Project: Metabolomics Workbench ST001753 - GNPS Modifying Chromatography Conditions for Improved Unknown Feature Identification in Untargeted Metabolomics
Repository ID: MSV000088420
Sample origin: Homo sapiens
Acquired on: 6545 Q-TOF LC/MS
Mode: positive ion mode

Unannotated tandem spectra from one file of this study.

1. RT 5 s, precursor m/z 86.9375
41.0394:100
42.9672:21
44.0508:51
53.9389:27
54.9447:11
56.9396:13
69.9332:55
69.9551:3
70.9420:43
86.9366:64

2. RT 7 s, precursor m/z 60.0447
43.0182:46
43.0294:20
44.0505:100
45.0577:32

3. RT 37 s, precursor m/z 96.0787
54.9476:41
68.0586:70
79.0293:100

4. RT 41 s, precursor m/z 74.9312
40.9886:2
43.0051:19
46.0649:24
49.9882:86
55.9346:18
56.4110:6
56.9423:9
74.9313:100

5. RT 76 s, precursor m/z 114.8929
40.9598:100
52.0990:68

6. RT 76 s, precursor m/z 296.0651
40.9608:7
80.9457:9
86.0947:58
96.9134:2
104.1070:100
112.8936:5
134.0164:93
160.0311:37
160.1629:2
162.0481:22
169.9818:11
180.0046:5
180.9026:14
200.0387:30
237.9158:2

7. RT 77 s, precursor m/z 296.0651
86.0947:2
98.9160:19
104.1064:94
112.8957:14
134.0187:20
160.0324:100
178.0039:16
180.8924:4
184.0983:7
202.8795:4
206.0347:11
236.9941:6
260.1321:8

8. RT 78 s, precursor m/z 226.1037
90.9773:100
91.3438:6
91.3735:7
116.9888:4
158.0254:15

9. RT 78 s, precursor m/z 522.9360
80.9475:8
90.9755:2
134.0198:3
135.0001:10
148.9333:4
151.9496:7
154.0162:4
162.0494:8
180.9068:4
205.0860:2
207.0076:4
208.8867:3
214.0556:8
218.9629:3
260.9487:5
271.9568:5
280.0956:4
289.0674:4
302.9465:3
326.8813:4
328.8307:3
335.0662:3
382.0126:4
396.9895:84
397.9911:6
411.0554:4
411.0875:5
439.9643:3
454.9465:100
455.1748:3
455.9488:7
464.9743:40
522.9333:7

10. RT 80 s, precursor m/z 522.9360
80.9470:14
132.9877:15
134.9997:19
150.9744:13
162.0479:32
164.0269:8
186.8975:9
191.0368:6
193.9981:11
194.0195:12
214.0510:10
232.0111:7
247.9812:6
261.0180:8
262.9428:9
270.9769:22
295.0360:9
305.9871:6
309.0504:10
316.0732:8
332.9138:10
338.8966:7
340.0262:5
342.9710:6
343.0579:5
349.0460:8
396.9896:100
397.0610:6
403.0072:23
407.1043:13
411.1153:5
432.9652:6
454.9460:41
455.9420:12
464.9742:27
522.9301:21

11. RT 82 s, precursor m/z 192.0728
62.9809:100
83.0079:8
134.0186:27
138.0200:30
174.0321:18
174.9935:9

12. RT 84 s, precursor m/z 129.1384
40.9713:2
46.0653:3
56.0504:27
56.9662:3
58.0657:7
65.9819:2
66.0351:6
68.9824:6
72.0816:7
83.0094:13
83.0610:100
84.0812:7
129.1388:4

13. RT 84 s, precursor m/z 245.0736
55.9833:3
70.0661:20
70.0975:1
72.0808:12
73.0495:16
80.9434:2
83.0215:3
97.0884:7
104.1060:15
113.0430:5
114.1047:12
124.0068:13
125.0315:17
132.0782:16
139.0701:19
143.0313:11
144.0591:3
144.1023:14
147.0436:8
154.0092:2
155.0394:16
155.0808:6
156.0282:9
181.1093:2
182.1291:8
183.1047:6
186.9122:33
245.0754:100

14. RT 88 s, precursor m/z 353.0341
72.0821:1
78.9559:1
119.9560:1
121.9888:1
147.9772:2
149.9815:6
154.0270:2
161.9907:1
177.1021:1
178.0124:1
191.0212:2
191.0391:1
193.0238:3
193.0585:1
193.9833:2
203.0175:1
203.0441:1
205.9792:1
216.1150:1
219.0508:10
219.9980:13
220.0504:2
221.0567:2
233.0282:3
247.0351:3
248.9871:1
249.0191:3
263.0346:6
265.0434:1
291.0255:11
293.0092:1
295.0277:11
307.0257:1
309.0380:5
310.0377:1
353.0331:100

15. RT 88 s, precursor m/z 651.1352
315.0790:100
316.0811:7
359.0424:55
360.0464:3
651.1330:13

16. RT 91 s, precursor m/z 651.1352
315.0783:100
316.0816:6
359.0424:54
360.0428:3
651.1336:12

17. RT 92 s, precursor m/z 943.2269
315.0786:13
359.0418:6
651.1338:100
652.1377:11

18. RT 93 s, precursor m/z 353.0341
73.0250:1
119.9578:1
147.9765:3
148.0045:1
149.9835:1
154.0229:1
161.9921:2
162.1104:1
176.9533:1
177.0997:3
191.0184:2
191.1022:1
193.0268:1
193.9827:1
203.0440:1
205.0342:1
205.9811:2
219.0501:14
219.9972:13
233.0295:4
237.0210:1
237.0521:1
245.0282:1
247.0396:1
249.0193:3
251.0268:1
263.0394:8
277.0168:1
281.0987:1
291.0296:4
293.0137:3
295.0287:8
307.0250:1
309.0423:2
310.0319:1
353.0340:100

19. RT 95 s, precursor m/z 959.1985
293.0971:2
315.0807:5
331.0552:4
375.0168:12
667.1063:100
668.1109:11

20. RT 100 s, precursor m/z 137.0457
55.0239:33
67.0233:7
82.0337:30
83.0177:4
91.0478:3
92.0181:6
92.0511:15
94.0335:46
108.0452:2
110.0279:100
119.0279:84
120.0122:8

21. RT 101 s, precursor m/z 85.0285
40.9653:39
41.0339:53
42.0368:3
43.0131:10
43.0364:9
44.9924:100
56.0432:15
56.0515:7
56.9595:4
57.0281:53
57.0475:25
58.0577:4
58.0676:6
67.0118:3
67.0351:4
67.0481:3
67.9279:9
68.0449:4
69.0481:5

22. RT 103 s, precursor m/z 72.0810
42.0272:41
44.0427:3
53.0312:7
55.0466:63
56.0418:35
57.0498:100

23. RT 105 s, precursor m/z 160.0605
42.0261:50
43.0100:7
44.0419:4
45.0256:20
55.0455:89
56.0408:100
58.0201:12
58.0563:5
59.0035:2
59.0400:22
60.0353:45
60.0720:53
70.0554:3
74.0502:48
83.0388:22
86.0496:85
88.0287:11
101.0486:35
102.0437:6
114.0436:16
132.0536:13

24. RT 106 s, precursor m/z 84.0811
41.0311:30
42.0263:24
43.0340:14
44.0411:4
54.0250:2
55.0453:22
56.0408:100
57.0610:13
58.0567:2
65.0293:6
67.0447:29
68.0398:24
69.0479:24
82.0541:2

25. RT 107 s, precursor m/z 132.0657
42.0254:86
43.0088:3
44.0416:21
45.0253:100
55.0437:2
56.0402:92
58.0562:9
60.0348:14
68.0380:3
69.0595:4
74.0496:45
84.0693:6
86.0489:10
90.0436:3
102.0414:3
115.0414:3
132.0640:2

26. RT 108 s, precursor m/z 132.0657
42.0257:60
44.0415:24
45.0253:100
56.0404:75
58.0528:3
58.9866:4
60.0350:24
61.0010:3
68.0383:3
69.0612:5
70.0549:4
74.0500:43
85.9949:7
86.0489:5
86.0862:2
90.0435:5
92.0470:2

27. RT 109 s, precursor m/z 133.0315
41.0305:22
42.0248:3
44.0410:3
44.9708:74
45.0251:3
46.9867:8
49.0022:4
53.0292:9
56.0399:4
57.0239:11
57.0422:2
58.9853:18
61.0007:100
70.0550:11
70.9843:4
71.9913:19
74.9791:4
75.0152:2
76.9957:6
78.0342:3
84.9992:9
85.0166:5
87.0147:46
104.9871:5

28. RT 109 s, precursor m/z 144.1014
42.0249:4
43.0081:2
44.0411:3
53.0297:4
55.0449:3
58.0553:38
59.0631:15
60.0711:8
70.0547:7
72.0718:4
80.0363:2
84.0696:100
85.0172:12
98.0845:55
102.0422:3
129.0650:6

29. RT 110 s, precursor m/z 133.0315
41.0297:5
43.0460:3
44.9707:60
46.9859:22
49.0018:6
53.0291:9
56.0391:3
57.0239:6
58.9852:23
61.0007:100
70.0542:9
71.9919:24
74.0140:2
74.9782:7
75.0160:5
76.9959:3
84.9987:8
87.0150:54
89.0295:4
104.0368:2
104.9873:2

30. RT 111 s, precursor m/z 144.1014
42.0247:5
44.0407:6
55.0444:7
58.0550:27
59.0631:23
60.0707:6
70.0538:10
72.0699:3
84.0695:100
85.0173:10
98.0491:2
98.0847:38
102.0434:5
129.0655:12
